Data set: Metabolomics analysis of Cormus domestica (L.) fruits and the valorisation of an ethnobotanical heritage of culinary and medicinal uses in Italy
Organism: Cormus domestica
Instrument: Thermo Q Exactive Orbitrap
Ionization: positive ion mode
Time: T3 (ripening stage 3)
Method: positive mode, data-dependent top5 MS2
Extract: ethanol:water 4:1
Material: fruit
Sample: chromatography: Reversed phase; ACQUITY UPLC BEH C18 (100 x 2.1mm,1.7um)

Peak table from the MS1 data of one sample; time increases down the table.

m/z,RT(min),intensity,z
192.1381,7.45,1.7e6,-
236.2218,7.45,1.2e6,-
115.1116,7.45,1.1e6,-
425.2507,7.45,6.2e5,-
173.1534,7.45,5.3e5,-
251.1251,7.47,2.8e6,-
179.1037,7.47,1.9e6,-
139.1116,7.47,1.8e6,-
157.1221,7.47,1.1e6,-
246.1698,7.47,5.8e5,-
336.2894,7.48,8.2e5,-
261.1096,7.48,7.4e5,-
229.1433,7.48,6.7e5,-
178.1224,7.48,6.3e5,-
441.2458,7.48,4.8e5,-
295.1515,7.49,2.0e6,-
293.1357,7.49,1.7e6,-
139.0544,7.49,1.5e6,-
701.4933,7.51,2.9e6,2
255.1565,7.51,1.6e6,-
281.1357,7.51,1.6e6,-
679.5115,7.51,1.1e6,2
690.5022,7.51,9.9e5,2
349.1618,7.51,6.0e5,-
259.1538,7.51,5.1e5,-
141.9584,7.52,3.2e6,-
275.1615,7.52,1.4e6,-
221.1508,7.52,1.3e6,-
365.1931,7.52,1.3e6,-
199.1690,7.52,1.0e6,-
237.1457,7.54,2.5e6,-
253.1795,7.54,1.3e6,-
151.1479,7.54,8.5e5,-
229.1796,7.54,7.4e5,-
207.1740,7.54,5.2e5,-
193.1211,7.54,4.8e5,-
265.1771,7.55,2.9e6,1
272.2581,7.55,8.5e5,-
360.2893,7.55,6.1e5,-
369.1880,7.56,6.1e6,1
241.1407,7.56,2.4e6,-
163.0387,7.58,3.1e6,-
263.1615,7.58,2.6e6,-
181.0493,7.58,2.6e6,-
199.1300,7.58,1.7e6,-
385.2194,7.58,1.4e6,-
241.1772,7.58,8.1e5,-
373.2192,7.58,5.3e5,-
407.2037,7.58,5.2e5,-
471.2197,7.58,5.1e5,-
281.1721,7.60,4.2e6,1
265.1408,7.60,1.3e6,-
747.0443,7.60,1.2e6,2
141.1272,7.60,1.0e6,-
225.1484,7.60,6.5e5,-
758.0351,7.62,3.1e6,2
335.1825,7.62,1.5e6,-
173.1646,7.62,1.4e6,-
736.0532,7.62,1.2e6,2
228.2319,7.62,7.1e5,-
172.1693,7.63,1.4e6,-
246.2425,7.63,1.3e6,-
261.1459,7.63,1.1e6,-
259.1302,7.63,8.5e5,-
197.1146,7.63,6.2e5,-
395.1673,7.64,1.8e6,-
162.9914,7.66,1.2e6,-
293.1357,7.66,1.1e6,-
221.1144,7.66,5.9e5,-
239.1250,7.67,1.8e6,-
179.1068,7.67,7.5e5,-
141.9584,7.68,3.7e6,-
184.9853,7.68,1.8e6,-
447.2198,7.68,8.7e5,-
550.7146,7.70,1.0e6,3
528.7326,7.70,9.0e5,3
803.5864,7.70,7.3e5,2
792.5953,7.70,7.0e5,2
348.2894,7.70,5.9e5,-
151.1479,7.71,4.3e6,-
229.1796,7.71,3.5e6,-
814.5774,7.71,2.1e6,2
169.1585,7.71,1.8e6,-
215.1640,7.71,1.4e6,-
232.1905,7.71,8.5e5,-
186.2214,7.72,1.9e6,-
313.1619,7.72,5.4e5,-
193.1585,7.74,7.6e5,-
183.1378,7.74,7.4e5,-
363.1775,7.74,6.9e5,-
185.1533,7.74,5.4e5,-
263.1615,7.75,2.2e6,-
233.1509,7.75,1.2e6,-
261.1459,7.75,1.2e6,-
244.2268,7.75,1.2e6,-
437.2142,7.75,6.6e5,-
125.9861,7.78,4.6e6,-
239.1613,7.78,3.9e6,1
241.1406,7.78,1.9e6,-
197.1535,7.78,1.1e6,-
